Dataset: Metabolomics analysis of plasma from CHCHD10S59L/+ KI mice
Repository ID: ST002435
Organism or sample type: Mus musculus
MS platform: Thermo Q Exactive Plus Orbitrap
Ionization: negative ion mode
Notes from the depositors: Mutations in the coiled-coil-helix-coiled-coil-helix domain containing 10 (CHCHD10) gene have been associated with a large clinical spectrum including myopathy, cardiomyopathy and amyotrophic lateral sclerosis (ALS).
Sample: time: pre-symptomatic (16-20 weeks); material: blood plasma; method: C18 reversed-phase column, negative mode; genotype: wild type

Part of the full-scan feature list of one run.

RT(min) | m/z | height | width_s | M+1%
0.67 | 489.830 | 3.8e5 | 1 | -
0.67 | 603.811 | 3.1e5 | 1 | -
0.67 | 433.873 | 2.6e5 | 2 | -
0.67 | 382.850 | 2.6e5 | 1 | -
0.67 | 388.876 | 2.2e5 | 2 | -
0.67 | 457.875 | 2.1e5 | 1 | -
0.67 | 329.839 | 1.8e5 | 1 | -
0.67 | 492.899 | 1.0e6 | 1 | 23
0.67 | 456.864 | 7.0e5 | 1 | -
0.67 | 408.934 | 6.6e5 | 1 | 37
0.67 | 427.858 | 5.5e5 | 1 | -
0.67 | 638.833 | 4.7e5 | 1 | -
0.67 | 411.882 | 4.5e5 | 1 | -
0.67 | 706.820 | 4.0e5 | 1 | -
0.67 | 133.923 | 3.4e5 | 2 | -
0.67 | 654.809 | 3.2e5 | 1 | -
0.67 | 102.988 | 3.0e5 | 4 | -
0.67 | 476.922 | 2.8e5 | 1 | -
0.67 | 495.846 | 2.6e5 | 1 | -
0.67 | 541.840 | 2.1e5 | 1 | -
0.67 | 443.833 | 1.8e5 | 1 | -
0.67 | 576.863 | 9.1e5 | 1 | 22
0.67 | 592.838 | 7.4e5 | 1 | 15
0.67 | 644.850 | 7.4e5 | 1 | 22
0.67 | 524.851 | 6.8e5 | 2 | -
0.67 | 660.825 | 6.6e5 | 1 | -
0.67 | 560.886 | 6.4e5 | 1 | 26
0.67 | 184.915 | 4.6e5 | 2 | -
0.67 | 676.799 | 3.8e5 | 2 | -
0.67 | 628.873 | 3.7e5 | 1 | 27
0.67 | 420.842 | 2.9e5 | 2 | -
0.67 | 780.823 | 2.2e5 | 2 | -
0.67 | 540.825 | 2.2e5 | 1 | -
0.67 | 297.901 | 2.1e5 | 2 | -
0.67 | 696.861 | 2.0e5 | 1 | -
0.68 | 582.880 | 1.0e6 | 2 | 13
0.68 | 430.929 | 9.6e5 | 2 | 18
0.68 | 734.830 | 6.3e5 | 3 | 25
0.68 | 371.901 | 6.2e5 | 2 | -
0.68 | 498.917 | 4.9e5 | 2 | 24
0.68 | 744.787 | 4.5e5 | 1 | -
0.68 | 728.811 | 4.4e5 | 2 | 26
0.68 | 455.863 | 4.3e5 | 2 | -
0.68 | 712.836 | 3.9e5 | 1 | -
0.68 | 796.797 | 3.7e5 | 2 | -
0.68 | 608.812 | 3.4e5 | 1 | -
0.68 | 439.889 | 3.2e5 | 2 | -
0.68 | 812.772 | 2.9e5 | 2 | -
0.68 | 566.904 | 2.9e5 | 1 | -
0.68 | 381.863 | 2.4e5 | 2 | -
0.68 | 102.956 | 2.3e5 | 3 | -
0.68 | 246.936 | 2.0e5 | 3 | -
0.68 | 311.929 | 1.9e5 | 3 | -
0.69 | 666.842 | 1.1e6 | 3 | 16
0.69 | 750.804 | 8.5e5 | 4 | -
0.69 | 588.899 | 6.1e5 | 4 | -
0.69 | 650.867 | 5.1e5 | 2 | 21
0.69 | 802.817 | 4.0e5 | 2 | -
0.69 | 387.876 | 3.7e5 | 4 | -
0.69 | 718.855 | 3.1e5 | 2 | -
0.69 | 412.865 | 2.9e5 | 4 | -
0.69 | 448.899 | 1.9e5 | 2 | -
0.69 | 864.785 | 1.7e5 | 3 | -
0.69 | 682.816 | 1.0e6 | 4 | -
0.69 | 818.792 | 5.5e5 | 3 | -
0.69 | 740.848 | 4.3e5 | 4 | -
0.69 | 548.840 | 2.6e5 | 4 | -
0.69 | 752.803 | 2.1e5 | 5 | -
0.69 | 616.827 | 3.5e5 | 4 | -
0.69 | 769.786 | 2.5e5 | 4 | 66
0.69 | 768.777 | 2.3e5 | 4 | -
0.69 | 447.906 | 1.9e5 | 2 | -
0.70 | 834.765 | 4.5e5 | 4 | -
0.70 | 684.814 | 2.6e5 | 4 | -
0.70 | 751.805 | 1.9e5 | 3 | -
0.70 | 244.938 | 1.7e5 | 4 | -
0.70 | 478.854 | 1.0e6 | 4 | 14
0.70 | 520.911 | 1.0e6 | 7 | -
0.70 | 672.861 | 8.7e5 | 7 | 15
0.70 | 766.778 | 7.6e5 | 4 | -
0.70 | 698.791 | 7.6e5 | 4 | 21
0.70 | 850.739 | 3.4e5 | 4 | -
0.70 | 808.835 | 2.3e5 | 3 | -
0.70 | 803.780 | 2.2e5 | 4 | 61
0.70 | 798.726 | 2.1e5 | 4 | -
0.70 | 853.747 | 2.1e5 | 4 | 74
0.70 | 753.812 | 1.8e5 | 4 | -
0.70 | 727.807 | 1.6e5 | 4 | -
0.70 | 819.792 | 1.6e5 | 3 | -
0.71 | 258.918 | 6.1e5 | 5 | -
0.71 | 824.809 | 5.3e5 | 5 | 21
0.71 | 811.768 | 2.3e5 | 4 | -
0.71 | 795.794 | 1.8e5 | 3 | -
0.71 | 709.787 | 1.7e5 | 2 | -
0.71 | 716.764 | 1.6e5 | 4 | 48
0.71 | 714.765 | 4.1e5 | 4 | -
0.71 | 646.777 | 3.8e5 | 3 | -
0.71 | 615.831 | 2.3e5 | 4 | -
0.71 | 761.800 | 2.0e5 | 2 | -
0.71 | 656.886 | 2.0e5 | 4 | -
0.71 | 829.786 | 1.9e5 | 4 | -
0.71 | 683.818 | 1.8e5 | 4 | -
0.71 | 786.759 | 1.7e5 | 4 | -
0.72 | 410.867 | 1.0e6 | 5 | -
0.72 | 630.803 | 7.9e5 | 4 | -
0.72 | 782.752 | 4.1e5 | 4 | 32
0.72 | 342.880 | 3.0e5 | 3 | -
0.72 | 632.802 | 2.7e5 | 4 | -
0.72 | 819.755 | 2.7e5 | 3 | 56
0.72 | 743.781 | 2.6e5 | 3 | -
0.72 | 480.852 | 2.4e5 | 4 | -
0.72 | 395.891 | 2.1e5 | 2 | -
0.72 | 846.762 | 2.0e5 | 3 | -
0.72 | 578.789 | 1.9e5 | 4 | -
0.72 | 861.735 | 1.8e5 | 1 | -
0.72 | 562.816 | 7.1e5 | 4 | -
0.72 | 494.829 | 3.9e5 | 4 | -
0.72 | 700.789 | 3.2e5 | 3 | -
0.72 | 777.773 | 2.2e5 | 3 | -
0.72 | 866.713 | 1.9e5 | 3 | -
0.72 | 793.747 | 1.9e5 | 3 | -
0.72 | 837.773 | 1.9e5 | 3 | -
0.72 | 827.742 | 1.8e5 | 2 | -
0.73 | 114.989 | 7.6e5 | 3 | -
0.73 | 426.841 | 1.8e5 | 3 | -
0.73 | 564.814 | 1.7e5 | 5 | -
0.74 | 798.756 | 2.9e5 | 4 | -
0.74 | 112.952 | 2.2e5 | 5 | -
0.74 | 791.772 | 2.1e5 | 5 | -
0.74 | 845.761 | 2.1e5 | 3 | -
0.74 | 865.744 | 5.0e5 | 3 | 43
0.74 | 689.837 | 4.1e5 | 3 | -
0.74 | 679.799 | 1.8e5 | 6 | -
0.75 | 771.750 | 3.8e5 | 4 | -
0.75 | 815.776 | 3.4e5 | 5 | -
0.75 | 747.788 | 3.4e5 | 5 | 52
0.75 | 823.266 | 3.2e5 | 3 | -
0.75 | 504.842 | 3.1e5 | 3 | -
0.75 | 730.815 | 2.5e5 | 3 | -
0.75 | 790.270 | 2.4e5 | 2 | -
0.75 | 754.776 | 9.2e5 | 3 | 51
0.75 | 774.795 | 7.0e5 | 5 | -
0.75 | 690.833 | 4.8e5 | 6 | -
0.75 | 537.889 | 4.4e5 | 6 | -
0.75 | 779.737 | 3.3e5 | 3 | -
0.75 | 753.733 | 3.1e5 | 4 | -
0.75 | 764.809 | 3.0e5 | 4 | 57
0.75 | 744.744 | 2.9e5 | 2 | -
0.75 | 503.847 | 2.6e5 | 4 | -
0.75 | 588.804 | 2.5e5 | 4 | -
0.75 | 604.778 | 2.4e5 | 3 | -
0.75 | 865.246 | 2.4e5 | 4 | 55
0.75 | 724.781 | 2.4e5 | 4 | -
0.75 | 763.264 | 2.1e5 | 4 | -
0.75 | 764.264 | 2.0e5 | 3 | 79
0.75 | 68.994 | 2.0e5 | 2 | -
0.75 | 824.715 | 2.0e5 | 3 | -
0.75 | 436.854 | 1.9e5 | 3 | -
0.76 | 840.783 | 1.0e6 | 6 | 25
0.76 | 637.824 | 9.2e5 | 5 | -
0.76 | 822.763 | 8.8e5 | 5 | 60
0.76 | 796.757 | 8.7e5 | 3 | 72
0.76 | 281.912 | 6.3e5 | 4 | -
0.76 | 780.783 | 6.2e5 | 5 | 70
0.76 | 763.763 | 5.5e5 | 3 | 28
0.76 | 773.798 | 5.2e5 | 6 | -
0.76 | 669.772 | 4.6e5 | 3 | -
0.76 | 848.770 | 4.0e5 | 5 | 75
0.76 | 806.788 | 3.5e5 | 6 | 57
0.76 | 84.989 | 3.1e5 | 6 | -
0.76 | 798.802 | 3.0e5 | 6 | 62
0.76 | 755.278 | 2.8e5 | 4 | 47
0.76 | 831.252 | 2.6e5 | 4 | 65
0.76 | 740.754 | 2.5e5 | 3 | -
0.76 | 670.813 | 2.5e5 | 4 | -
0.76 | 686.788 | 2.5e5 | 4 | -
0.76 | 548.767 | 2.3e5 | 3 | -
0.76 | 847.225 | 2.3e5 | 3 | 55
0.76 | 687.788 | 2.1e5 | 3 | -
0.76 | 351.898 | 2.1e5 | 3 | -
0.76 | 823.722 | 1.9e5 | 3 | -
0.76 | 781.285 | 1.9e5 | 5 | -
0.76 | 729.271 | 1.8e5 | 3 | -
0.76 | 813.233 | 1.8e5 | 2 | -
0.76 | 837.694 | 1.8e5 | 3 | -
0.76 | 772.251 | 1.7e5 | 2 | -
0.76 | 754.729 | 8.8e5 | 3 | 20
0.76 | 838.737 | 7.4e5 | 3 | 68
0.76 | 746.790 | 7.1e5 | 5 | -
0.76 | 830.750 | 6.9e5 | 3 | 84
0.76 | 814.776 | 6.3e5 | 4 | -
0.76 | 812.730 | 5.9e5 | 3 | 82
0.76 | 738.802 | 4.9e5 | 5 | 53
0.76 | 712.796 | 4.8e5 | 4 | 67
0.76 | 838.691 | 4.2e5 | 3 | -
0.76 | 656.793 | 3.3e5 | 4 | -
0.76 | 814.232 | 2.4e5 | 2 | 96
0.76 | 824.266 | 2.3e5 | 5 | 67
0.76 | 857.259 | 2.1e5 | 5 | -
0.76 | 671.770 | 1.9e5 | 3 | -
0.76 | 849.272 | 1.8e5 | 2 | 167
0.76 | 721.283 | 1.6e5 | 2 | -
0.77 | 864.744 | 6.4e5 | 3 | -
0.77 | 534.791 | 6.4e5 | 3 | -
0.77 | 847.724 | 5.9e5 | 2 | 49
0.77 | 768.704 | 5.0e5 | 3 | -
0.77 | 778.737 | 4.9e5 | 2 | -
0.77 | 538.884 | 4.6e5 | 6 | -
0.77 | 854.711 | 3.8e5 | 2 | -
0.77 | 382.842 | 3.8e5 | 3 | -
0.77 | 214.919 | 2.8e5 | 3 | -
0.77 | 789.271 | 2.7e5 | 3 | -
0.77 | 605.876 | 2.3e5 | 7 | -
0.77 | 672.766 | 2.3e5 | 4 | -
0.77 | 797.258 | 2.3e5 | 4 | -
0.77 | 694.776 | 2.2e5 | 4 | -
0.77 | 678.802 | 2.1e5 | 4 | -
0.77 | 747.291 | 1.8e5 | 3 | -
0.77 | 745.743 | 1.7e5 | 3 | -
0.77 | 840.239 | 1.7e5 | 2 | 149
0.77 | 780.239 | 1.6e5 | 2 | -
0.77 | 822.717 | 1.0e6 | 4 | -
0.77 | 805.745 | 9.5e5 | 3 | -
0.77 | 836.692 | 8.4e5 | 3 | -
0.77 | 616.755 | 7.3e5 | 3 | -
0.77 | 686.741 | 6.7e5 | 3 | -
0.77 | 821.719 | 6.2e5 | 3 | -
0.77 | 298.881 | 5.6e5 | 3 | -
0.77 | 846.724 | 5.5e5 | 3 | -
0.77 | 855.711 | 4.0e5 | 3 | -
0.77 | 618.753 | 3.6e5 | 3 | -
0.77 | 696.821 | 3.4e5 | 2 | -
0.77 | 770.703 | 3.3e5 | 3 | -
0.77 | 852.666 | 2.4e5 | 3 | -
0.77 | 572.832 | 2.3e5 | 2 | -
0.77 | 806.245 | 2.2e5 | 2 | -
0.77 | 713.298 | 2.1e5 | 2 | -
0.77 | 862.698 | 2.1e5 | 3 | -
0.77 | 707.811 | 1.9e5 | 3 | -
0.77 | 368.866 | 1.8e5 | 3 | -
0.77 | 829.704 | 1.8e5 | 1 | -
0.77 | 794.711 | 1.7e5 | 2 | -
0.77 | 695.774 | 1.7e5 | 4 | -
0.77 | 762.763 | 8.0e5 | 3 | -
0.77 | 464.806 | 5.4e5 | 3 | -
0.77 | 729.768 | 5.3e5 | 2 | -
0.77 | 728.770 | 4.2e5 | 4 | -
0.77 | 520.816 | 2.8e5 | 5 | -
0.77 | 842.783 | 2.7e5 | 6 | -
0.77 | 419.886 | 2.0e5 | 5 | -
0.77 | 702.762 | 1.8e5 | 3 | -
0.78 | 173.104 | 6.0e5 | 2 | -
0.78 | 770.749 | 5.8e5 | 3 | -
0.78 | 601.784 | 3.3e5 | 3 | -
0.78 | 187.996 | 2.6e5 | 2 | -
0.78 | 815.277 | 2.1e5 | 3 | -
0.78 | 240.010 | 2.7e5 | 2 | -
0.78 | 323.972 | 2.1e5 | 2 | -
0.78 | 611.897 | 2.0e5 | 1 | -
0.78 | 407.934 | 1.7e5 | 1 | -
0.79 | 563.881 | 4.3e5 | 2 | -
0.79 | 684.871 | 4.0e5 | 2 | -
0.79 | 222.049 | 3.3e5 | 3 | -
0.79 | 391.960 | 2.8e5 | 2 | -
0.79 | 307.998 | 2.4e5 | 2 | -
0.79 | 239.065 | 2.3e5 | 1 | -
0.79 | 559.883 | 1.8e5 | 1 | -
0.79 | 145.097 | 1.7e5 | 6 | -
0.79 | 443.952 | 1.7e5 | 2 | -
0.79 | 475.921 | 1.7e5 | 2 | -
0.79 | 516.948 | 9.7e5 | 2 | 13
0.79 | 380.973 | 9.6e5 | 2 | -
0.79 | 600.909 | 7.2e5 | 2 | -
0.79 | 156.027 | 7.0e5 | 2 | -
0.79 | 668.897 | 6.2e5 | 2 | -
0.79 | 199.033 | 5.7e5 | 3 | -
0.79 | 720.912 | 5.0e5 | 1 | -
0.79 | 736.885 | 4.4e5 | 2 | -
0.79 | 464.934 | 4.2e5 | 2 | -
0.79 | 752.858 | 3.9e5 | 2 | -
0.79 | 485.000 | 3.3e5 | 2 | -
0.79 | 241.092 | 3.2e5 | 3 | -
0.79 | 647.843 | 3.2e5 | 2 | -
0.79 | 631.869 | 3.2e5 | 2 | -
0.79 | 820.846 | 3.1e5 | 1 | -
0.79 | 804.872 | 2.8e5 | 2 | -
0.79 | 715.830 | 2.4e5 | 2 | -
0.79 | 595.829 | 2.3e5 | 3 | -
0.79 | 292.003 | 2.2e5 | 2 | -
0.79 | 788.899 | 2.0e5 | 2 | -
0.79 | 611.875 | 2.0e5 | 1 | -
0.79 | 543.909 | 2.0e5 | 2 | -
0.79 | 375.965 | 2.0e5 | 2 | -
0.79 | 836.820 | 2.0e5 | 2 | -
0.79 | 700.845 | 1.8e5 | 2 | -
0.79 | 552.988 | 1.8e5 | 1 | -
0.79 | 527.914 | 1.8e5 | 1 | -
0.79 | 615.894 | 1.6e5 | 2 | -
0.79 | 686.869 | 1.6e5 | 1 | -
0.79 | 167.043 | 1.6e5 | 2 | -
0.79 | 799.792 | 1.6e5 | 2 | -
0.80 | 448.960 | 1.1e6 | 2 | -
0.80 | 500.974 | 7.9e5 | 2 | -
0.80 | 297.011 | 7.6e5 | 2 | -
0.80 | 417.012 | 6.3e5 | 2 | -
0.80 | 532.922 | 6.1e5 | 2 | -
0.80 | 427.906 | 5.7e5 | 3 | -
0.80 | 359.918 | 4.4e5 | 3 | -
0.80 | 579.855 | 3.9e5 | 2 | -
0.80 | 395.957 | 3.6e5 | 2 | -
0.80 | 616.883 | 3.3e5 | 2 | -
0.80 | 547.907 | 2.4e5 | 2 | -
0.80 | 548.895 | 2.3e5 | 2 | -
0.80 | 699.856 | 2.3e5 | 2 | -
0.80 | 573.898 | 2.3e5 | 2 | -
0.80 | 286.103 | 2.1e5 | 2 | -
0.80 | 731.809 | 2.1e5 | 4 | -
0.80 | 312.985 | 2.0e5 | 2 | -
0.80 | 663.817 | 2.0e5 | 3 | -
0.80 | 783.817 | 1.9e5 | 2 | -
0.80 | 670.896 | 1.9e5 | 1 | -
0.80 | 450.959 | 1.8e5 | 2 | -
0.80 | 704.937 | 1.8e5 | 2 | -
0.80 | 396.946 | 1.7e5 | 2 | -
0.80 | 307.977 | 1.7e5 | 1 | -
0.80 | 625.913 | 1.7e5 | 1 | -
0.80 | 602.908 | 1.7e5 | 2 | -
0.80 | 343.944 | 8.2e5 | 2 | -
0.80 | 327.970 | 6.9e5 | 2 | -
0.80 | 337.988 | 4.9e5 | 2 | -
0.80 | 322.014 | 4.7e5 | 2 | -
0.80 | 405.975 | 3.5e5 | 2 | -
0.80 | 511.867 | 3.0e5 | 2 | -
0.80 | 390.002 | 3.0e5 | 2 | -
0.80 | 489.937 | 2.7e5 | 2 | -
0.80 | 443.880 | 2.6e5 | 3 | -
0.80 | 313.114 | 2.4e5 | 2 | -
0.80 | 353.962 | 2.4e5 | 2 | -
0.80 | 557.924 | 2.3e5 | 2 | -
0.80 | 292.059 | 2.1e5 | 3 | -
0.80 | 641.886 | 2.1e5 | 2 | -
0.80 | 437.923 | 1.6e5 | 1 | -
0.81 | 207.968 | 7.4e5 | 3 | -
0.81 | 202.012 | 6.4e5 | 2 | -
0.81 | 411.932 | 6.3e5 | 3 | -
0.81 | 254.026 | 4.8e5 | 2 | -
0.81 | 495.893 | 4.1e5 | 3 | -
0.81 | 479.919 | 3.9e5 | 2 | -
0.81 | 473.963 | 2.4e5 | 2 | -
0.81 | 326.038 | 2.1e5 | 2 | -
0.81 | 505.911 | 1.7e5 | 2 | -
0.81 | 259.983 | 4.7e5 | 3 | -
0.81 | 275.957 | 3.5e5 | 3 | -
0.81 | 236.015 | 3.4e5 | 2 | -
0.81 | 421.949 | 3.3e5 | 2 | -
0.81 | 168.027 | 2.4e5 | 3 | -
0.81 | 590.026 | 2.0e5 | 2 | -
0.81 | 258.050 | 2.0e5 | 2 | -
0.81 | 394.025 | 2.0e5 | 1 | -
0.81 | 606.000 | 1.7e5 | 2 | -
0.81 | 309.024 | 1.0e6 | 2 | -
0.81 | 242.075 | 7.8e5 | 2 | -
0.81 | 389.923 | 3.3e5 | 3 | -
0.81 | 441.937 | 2.2e5 | 3 | -
0.81 | 319.977 | 2.0e5 | 2 | -
0.81 | 541.872 | 1.9e5 | 2 | -
0.82 | 349.999 | 5.9e5 | 2 | -
0.82 | 357.975 | 2.7e5 | 2 | -
0.82 | 501.948 | 2.3e5 | 1 | -
0.82 | 485.974 | 2.1e5 | 1 | -
0.82 | 569.935 | 2.0e5 | 1 | -
0.82 | 405.897 | 1.8e5 | 2 | -
0.82 | 460.961 | 1.6e5 | 2 | -
0.82 | 538.012 | 1.6e5 | 2 | -
0.82 | 78.958 | 1.1e6 | 1 | -
0.82 | 214.023 | 7.7e5 | 2 | -
0.82 | 289.987 | 5.5e5 | 4 | -
0.82 | 417.987 | 4.1e5 | 2 | -
0.82 | 334.025 | 4.0e5 | 2 | -
0.82 | 438.076 | 3.8e5 | 2 | -
0.82 | 433.960 | 3.4e5 | 2 | -
0.82 | 457.911 | 3.3e5 | 3 | -
0.82 | 282.011 | 3.3e5 | 1 | -
0.82 | 376.999 | 2.6e5 | 2 | -
0.82 | 365.973 | 2.6e5 | 2 | -
0.82 | 506.811 | 2.5e5 | 2 | -
0.82 | 402.012 | 2.5e5 | 1 | -
0.82 | 522.038 | 2.5e5 | 3 | -
0.82 | 184.915 | 2.5e5 | 3 | -
0.82 | 525.898 | 2.3e5 | 2 | -
0.82 | 361.025 | 2.0e5 | 2 | -
0.82 | 392.985 | 1.9e5 | 2 | -
0.83 | 321.935 | 5.4e5 | 3 | -
0.83 | 266.037 | 4.8e5 | 2 | -
0.83 | 373.949 | 4.2e5 | 3 | -
0.83 | 406.876 | 3.5e5 | 2 | -
0.83 | 454.051 | 3.0e5 | 3 | -
0.83 | 370.836 | 2.8e5 | 5 | -
0.83 | 438.824 | 2.1e5 | 2 | -
0.83 | 268.104 | 2.1e5 | 3 | -
